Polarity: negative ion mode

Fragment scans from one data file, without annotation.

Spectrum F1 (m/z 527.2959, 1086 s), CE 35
319.218	100
320.222	17
351.247	43
352.251	8
481.285	46
482.289	7

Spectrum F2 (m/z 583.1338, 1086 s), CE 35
273.884	29
364.061	35
408.966	23
422.066	18
464.040	32
491.979	16
538.077	29
539.083	20
540.092	100
548.032	16

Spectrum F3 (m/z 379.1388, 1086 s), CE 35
113.034	25
175.040	22
193.053	14
203.020	31
203.090	100
204.093	9
242.966	9
310.960	5

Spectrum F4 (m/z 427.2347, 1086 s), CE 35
157.026	14
175.038	33
193.050	11
251.186	56
351.211	14
359.165	20
367.207	59
384.142	100
385.145	20
409.222	51

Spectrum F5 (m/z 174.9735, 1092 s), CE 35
130.943	100
146.963	12

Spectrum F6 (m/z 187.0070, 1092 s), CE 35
108.051	51
123.043	6
125.094	100
125.871	8
126.098	5
142.937	18
143.105	8
143.881	5
158.931	14

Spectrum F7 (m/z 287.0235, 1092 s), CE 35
207.051	100

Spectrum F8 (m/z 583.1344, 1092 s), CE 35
364.061	34
406.072	9
422.066	20
514.771	23
514.832	32
523.091	10
525.070	8
538.076	31
539.084	18
540.093	100

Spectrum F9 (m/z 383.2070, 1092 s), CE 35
113.035	6
131.047	4
175.041	5
193.053	100
194.057	4
303.116	4

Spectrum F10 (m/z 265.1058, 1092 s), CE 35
165.053	74
166.056	5
205.084	7
219.100	9
219.845	6
221.116	100
222.119	9
247.095	4

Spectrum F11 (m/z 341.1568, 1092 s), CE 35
95.023	7
113.035	100
165.108	11
175.041	45
261.102	27
273.033	4
295.983	6
297.998	4
323.144	23

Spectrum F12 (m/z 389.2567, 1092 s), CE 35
113.037	12
129.033	6
157.031	11
175.043	8
320.919	10
329.230	21
371.244	100
372.247	14

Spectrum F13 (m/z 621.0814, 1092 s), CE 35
430.025	15
445.048	100
446.052	11

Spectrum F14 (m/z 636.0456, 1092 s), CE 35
325.903	18
460.012	100
461.016	16
461.058	8
538.718	4
539.081	5
556.087	74
557.091	15
591.100	25

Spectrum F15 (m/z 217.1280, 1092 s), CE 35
113.107	81
127.881	7
155.121	100
156.125	8
157.101	34

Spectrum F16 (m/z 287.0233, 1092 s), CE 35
207.078	100
207.083	48

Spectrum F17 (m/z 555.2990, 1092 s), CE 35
331.225	5
349.237	10
437.261	5
495.271	30
496.275	6
507.273	7
525.285	100
526.288	22
537.286	83
538.289	18

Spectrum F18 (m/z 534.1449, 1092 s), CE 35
175.024	7
193.035	31
334.069	28
340.101	36
358.006	8
359.113	11
465.137	14
466.142	11
516.133	100
517.136	20

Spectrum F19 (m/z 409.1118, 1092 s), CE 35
363.106	100
364.110	16
391.129	4

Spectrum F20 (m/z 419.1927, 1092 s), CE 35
113.032	20
175.038	49
193.050	4
243.120	4
243.144	100
244.147	9
339.135	6
343.169	4
351.067	6
361.181	5

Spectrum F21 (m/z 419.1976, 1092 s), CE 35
113.037	18
175.044	40
193.055	6
243.090	8
243.149	100
244.152	11
343.174	8
351.072	18
361.186	23
376.198	6

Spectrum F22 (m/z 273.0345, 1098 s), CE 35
193.036	100
193.980	10
228.976	10

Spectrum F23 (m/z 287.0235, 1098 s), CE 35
207.107	100
208.056	6

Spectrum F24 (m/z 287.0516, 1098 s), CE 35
207.021	100

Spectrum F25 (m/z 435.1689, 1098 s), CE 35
175.039	100
245.103	7
257.102	15
259.120	47
304.941	7
366.996	18
392.124	8
403.139	13
417.156	72
418.160	9

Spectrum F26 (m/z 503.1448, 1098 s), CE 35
327.087	9
327.217	24
332.921	15
405.176	39
423.746	11
434.182	99
434.871	21
435.185	54
458.088	100
483.108	15

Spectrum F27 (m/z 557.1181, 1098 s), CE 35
187.007	13
420.840	10
458.088	23
459.092	33
488.768	21
489.829	22
511.111	100
512.061	18
538.045	10
539.050	20

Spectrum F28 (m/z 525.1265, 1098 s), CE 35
349.202	5
405.176	100
406.180	15
427.158	39
428.161	6
458.087	6

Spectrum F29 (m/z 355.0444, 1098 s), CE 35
275.067	5
287.050	100
288.054	9
309.034	14

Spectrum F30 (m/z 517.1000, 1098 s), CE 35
175.024	8
232.973	13
294.974	74
340.116	9
341.067	100
342.070	9
396.788	9
397.003	13
397.150	34
471.118	10

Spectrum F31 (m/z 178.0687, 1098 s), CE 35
133.986	100

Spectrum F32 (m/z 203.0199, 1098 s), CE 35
79.963	15
123.055	100
124.059	5
187.995	5

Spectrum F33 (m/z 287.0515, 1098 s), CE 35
207.062	100

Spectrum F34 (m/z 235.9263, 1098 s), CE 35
101.939	100
116.926	19
146.928	9
155.014	6
209.008	15
209.020	8
218.861	4

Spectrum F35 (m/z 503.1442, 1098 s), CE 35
216.909	16
327.217	24
332.921	24
405.176	67
434.872	14
458.087	100
459.205	31
465.044	45
467.049	15
483.108	24

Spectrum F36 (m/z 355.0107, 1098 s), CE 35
275.040	4
287.023	100
288.026	11
309.004	18

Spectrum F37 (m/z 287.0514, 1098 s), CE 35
207.055	100

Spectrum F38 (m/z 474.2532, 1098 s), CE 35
353.233	6
387.220	100
388.224	16

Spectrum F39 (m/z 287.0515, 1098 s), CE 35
207.074	100

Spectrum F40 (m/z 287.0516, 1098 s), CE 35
207.007	100

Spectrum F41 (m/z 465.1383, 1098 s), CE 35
175.024	31
243.012	31
397.150	89
398.153	12
419.132	100
420.135	13

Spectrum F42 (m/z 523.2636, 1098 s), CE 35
285.209	68
303.221	39
329.203	88
347.215	100
447.240	44
455.147	92
461.257	37
486.079	30
487.085	56
488.078	33

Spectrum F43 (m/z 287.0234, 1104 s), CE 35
207.019	100

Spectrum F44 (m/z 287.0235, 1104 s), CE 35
207.099	100

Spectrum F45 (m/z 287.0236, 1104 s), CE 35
207.070	100

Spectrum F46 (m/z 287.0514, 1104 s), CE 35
207.013	100

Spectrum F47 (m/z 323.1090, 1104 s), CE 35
90.992	7
178.980	100
203.018	7

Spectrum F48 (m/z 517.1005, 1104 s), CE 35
232.973	4
294.974	37
341.067	100
341.197	4
342.070	10
396.787	7
397.003	4
397.150	12
448.789	5
471.024	12

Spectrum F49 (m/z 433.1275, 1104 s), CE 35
175.024	11
257.079	21
397.150	100
398.154	18

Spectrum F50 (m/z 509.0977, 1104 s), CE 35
331.116	17
332.119	33
333.207	10
389.770	33
411.129	100
412.133	17
440.828	23
440.885	10
463.092	15
464.040	14

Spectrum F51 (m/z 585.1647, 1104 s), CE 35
187.007	92
216.909	16
258.954	16
465.104	24
506.123	21
518.052	18
539.081	16
540.030	100
549.032	16
567.080	16

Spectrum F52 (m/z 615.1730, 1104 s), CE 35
187.007	100
405.176	86
406.181	11
427.158	60
428.162	6
439.030	12
439.138	11
495.222	26
496.035	6
507.115	8

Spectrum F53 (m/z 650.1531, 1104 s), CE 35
230.012	100
231.016	6
251.994	7
366.026	4
386.016	5
428.026	42
473.145	5
474.120	4

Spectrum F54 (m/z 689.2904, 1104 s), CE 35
269.150	32
336.859	5
393.834	6
397.150	22
467.163	29
467.834	33
512.942	17
513.258	100
514.259	15
569.088	12

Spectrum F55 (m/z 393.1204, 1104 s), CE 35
175.041	4
217.071	100
218.075	11
267.160	11

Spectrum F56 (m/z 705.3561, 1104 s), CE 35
603.323	16
647.349	100
648.352	21

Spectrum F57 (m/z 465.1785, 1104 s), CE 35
175.038	6
289.130	8
397.184	100
398.188	16
419.168	16

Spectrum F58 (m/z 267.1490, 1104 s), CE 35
123.093	26
129.068	32
135.094	65
151.127	18
153.106	38
188.066	14
205.142	20
223.155	19
237.135	100
238.139	14

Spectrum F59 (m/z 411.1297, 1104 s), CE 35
175.024	31
176.028	8
191.107	8
345.155	100
346.158	5
367.137	16

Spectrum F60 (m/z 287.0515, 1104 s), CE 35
207.034	100
207.038	16

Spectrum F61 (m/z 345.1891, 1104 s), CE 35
113.036	43
129.032	8
157.030	16
175.042	12
265.134	11
269.165	11
285.162	22
287.051	100
288.054	10
327.176	46

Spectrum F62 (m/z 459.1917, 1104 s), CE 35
175.038	5
193.050	5
239.148	11
283.142	100
284.146	11

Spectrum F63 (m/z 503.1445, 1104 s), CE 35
232.874	6
327.217	14
383.044	5
405.176	52
406.180	7
423.745	16
434.871	10
458.087	100
460.103	5
483.108	5

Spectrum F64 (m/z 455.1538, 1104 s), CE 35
171.001	10
175.043	15
190.993	6
233.007	56
279.105	31
387.204	7
397.189	100
398.193	15
419.173	5

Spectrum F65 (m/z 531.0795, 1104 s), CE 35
232.973	9
294.974	60
355.047	50
356.117	8
389.770	6
411.129	100
412.133	15
433.111	93
434.114	15
464.040	11

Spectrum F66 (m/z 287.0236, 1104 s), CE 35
207.061	100
208.064	10
208.077	5
218.861	5

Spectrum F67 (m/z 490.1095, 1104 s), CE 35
315.156	10
336.026	6
422.115	100
423.118	17
444.099	5

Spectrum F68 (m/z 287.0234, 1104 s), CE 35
207.057	100

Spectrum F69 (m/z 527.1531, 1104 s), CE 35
216.982	8
305.095	9
347.109	8
365.121	37
366.125	5
377.122	16
421.116	60
422.120	9
481.143	100
482.147	13

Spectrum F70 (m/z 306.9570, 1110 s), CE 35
124.005	8
187.013	100
188.005	9
219.100	6
226.973	7
227.050	7
238.865	10
260.923	6
263.030	7
263.858	10

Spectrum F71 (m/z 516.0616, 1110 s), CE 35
397.187	6
448.067	100
449.070	16
470.051	23

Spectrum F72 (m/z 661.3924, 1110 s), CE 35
559.257	15
603.296	100
604.219	25

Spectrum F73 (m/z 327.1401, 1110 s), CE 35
85.038	5
95.023	10
113.035	100
175.042	45
247.085	5
269.164	6
309.127	6

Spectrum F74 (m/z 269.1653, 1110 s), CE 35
113.071	31
137.110	32
149.111	13
151.127	63
163.128	100
195.158	20
207.159	43
225.171	36
239.152	75
251.152	13

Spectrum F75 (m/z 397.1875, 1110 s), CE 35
113.035	19
131.047	6
175.041	100
176.045	5
177.145	9
193.054	8
221.139	8

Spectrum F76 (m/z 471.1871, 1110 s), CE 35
177.128	12
249.061	23
267.072	63
335.149	37
353.160	17
379.139	57
397.150	100
398.153	14
453.175	98
454.178	15

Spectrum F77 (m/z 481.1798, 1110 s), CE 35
305.131	100
306.135	12

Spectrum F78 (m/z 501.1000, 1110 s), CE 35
257.079	5
325.067	23
325.202	5
339.083	5
433.111	100
434.115	17
434.181	11
455.094	13
464.041	11
465.045	11

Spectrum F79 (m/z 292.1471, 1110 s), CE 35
217.108	100
218.111	11
247.917	9
274.134	23

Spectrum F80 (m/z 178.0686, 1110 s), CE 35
133.979	100

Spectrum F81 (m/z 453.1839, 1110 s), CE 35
175.043	11
215.039	6
277.135	7
285.090	16
303.102	100
304.106	9
385.188	9
385.224	7
435.172	13

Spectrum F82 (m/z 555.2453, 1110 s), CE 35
415.212	8
458.087	12
465.212	8
495.223	76
496.226	16
507.223	11
525.233	100
526.237	20
537.234	68
538.237	15

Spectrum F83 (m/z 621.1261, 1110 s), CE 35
187.007	100
269.010	7
385.020	47
411.129	38
430.024	16
433.111	47
434.115	7
445.049	95
445.093	18
446.052	11

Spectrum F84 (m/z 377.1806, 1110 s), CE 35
113.035	83
175.041	99
193.053	11
201.132	100
202.136	8
289.174	10
296.991	6
305.099	28
309.034	31
347.220	5

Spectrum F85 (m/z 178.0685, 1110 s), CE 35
134.027	100

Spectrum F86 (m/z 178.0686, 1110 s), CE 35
134.053	100

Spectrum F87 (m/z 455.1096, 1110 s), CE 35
170.982	9
175.024	13
190.972	6
230.012	7
232.983	49
279.076	15
397.150	100
398.153	15
411.178	5
419.132	5

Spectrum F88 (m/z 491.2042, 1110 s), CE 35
175.044	5
297.143	7
315.155	100
316.159	14
473.191	12

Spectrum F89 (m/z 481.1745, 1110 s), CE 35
305.126	100
306.129	12

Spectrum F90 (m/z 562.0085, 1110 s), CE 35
209.892	8
325.903	100
385.975	17
386.983	19
464.040	29
465.046	9
488.036	7
495.081	9
518.018	14
524.011	11

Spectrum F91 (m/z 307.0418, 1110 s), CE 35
227.077	100
228.080	8

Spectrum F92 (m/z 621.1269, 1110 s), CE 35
187.007	100
385.021	15
411.131	8
430.026	6
433.112	20
445.050	42
445.094	32
446.053	6
583.990	7
584.997	10

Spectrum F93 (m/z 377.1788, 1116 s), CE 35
113.033	58
175.039	66
193.051	10
201.130	64
249.082	17
317.152	10
343.170	12
345.149	12
359.166	100
360.169	15

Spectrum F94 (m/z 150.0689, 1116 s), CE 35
107.046	18
108.054	100

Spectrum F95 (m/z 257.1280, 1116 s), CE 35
239.083	100
240.121	12

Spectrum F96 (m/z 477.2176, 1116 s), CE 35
175.037	21
301.169	100
302.173	13
410.142	11
430.147	6
431.150	13
459.205	29
460.208	6

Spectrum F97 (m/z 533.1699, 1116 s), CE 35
357.121	5
397.182	35
398.186	5
427.134	7
465.176	100
466.179	17
487.159	7

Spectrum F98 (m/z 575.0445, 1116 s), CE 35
399.011	100
400.014	12
507.813	5
515.021	7
529.130	10
555.037	18

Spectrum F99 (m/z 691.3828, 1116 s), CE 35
345.151	100

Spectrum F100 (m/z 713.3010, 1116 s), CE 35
345.114	100

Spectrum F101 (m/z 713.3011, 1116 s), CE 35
345.131	100

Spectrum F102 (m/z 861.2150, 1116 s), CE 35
333.066	7
403.968	10
405.176	12
449.077	16
509.149	28
625.109	18
626.095	10
640.073	13
685.181	100
686.185	19

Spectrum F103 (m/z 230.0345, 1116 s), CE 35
79.964	28
150.070	100
151.073	7

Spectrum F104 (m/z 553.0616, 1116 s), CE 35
294.974	5
377.029	100
378.032	10
433.111	10

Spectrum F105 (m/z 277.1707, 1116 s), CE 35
107.059	8
121.040	21
127.124	49
134.049	89
135.057	16
147.022	8
205.179	25
233.139	9
233.176	100
234.180	11

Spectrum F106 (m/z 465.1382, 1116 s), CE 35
175.025	5
193.035	6
215.017	6
289.106	35
290.109	4
345.155	8
397.150	100
398.153	16
419.132	66
420.135	10

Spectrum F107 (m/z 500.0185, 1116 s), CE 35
176.904	9
219.923	4
234.910	5
263.913	23
324.993	10
325.067	10
433.111	55
455.095	6
464.041	100
465.044	20

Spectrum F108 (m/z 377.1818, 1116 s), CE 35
113.036	72
139.127	7
175.043	85
193.055	8
201.133	100
202.137	8
257.129	17
305.101	6
358.168	17
359.169	16

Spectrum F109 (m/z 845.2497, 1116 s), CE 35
257.079	11
411.129	12
433.111	100
434.114	13

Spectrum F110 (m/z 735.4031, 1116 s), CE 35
460.981	1
547.044	6
560.854	9
561.854	1
600.015	4
637.090	5
667.943	1
668.004	3
691.374	2
735.401	100

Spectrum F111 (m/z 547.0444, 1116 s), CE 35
325.903	14
371.011	100
372.015	10

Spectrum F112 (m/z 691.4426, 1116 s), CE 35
237.160	4
281.190	4
325.220	3
345.191	11
559.350	2
585.369	2
603.382	5
629.399	2
647.411	9
691.441	100

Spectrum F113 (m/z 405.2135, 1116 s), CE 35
175.040	17
193.052	7
211.152	7
229.165	100
230.169	11
343.207	28
345.186	81
346.190	18
361.219	8
387.201	43

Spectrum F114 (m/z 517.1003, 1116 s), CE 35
294.974	33
341.067	100
341.196	8
342.071	9
396.787	11
397.003	4
397.150	9
471.024	28
471.154	5
472.028	4

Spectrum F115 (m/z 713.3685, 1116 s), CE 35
345.089	100

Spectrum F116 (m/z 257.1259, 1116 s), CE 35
213.132	7
239.113	100
240.117	13

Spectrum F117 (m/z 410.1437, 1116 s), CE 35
123.017	16
138.042	34
218.007	100
219.010	6
298.150	29
300.166	12
315.154	7
330.179	83
331.182	14
367.169	6

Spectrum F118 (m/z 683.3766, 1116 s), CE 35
277.158	5
317.154	5
321.188	6
365.218	6
409.249	6
453.279	4
497.309	7
541.339	9
585.369	12
683.375	100
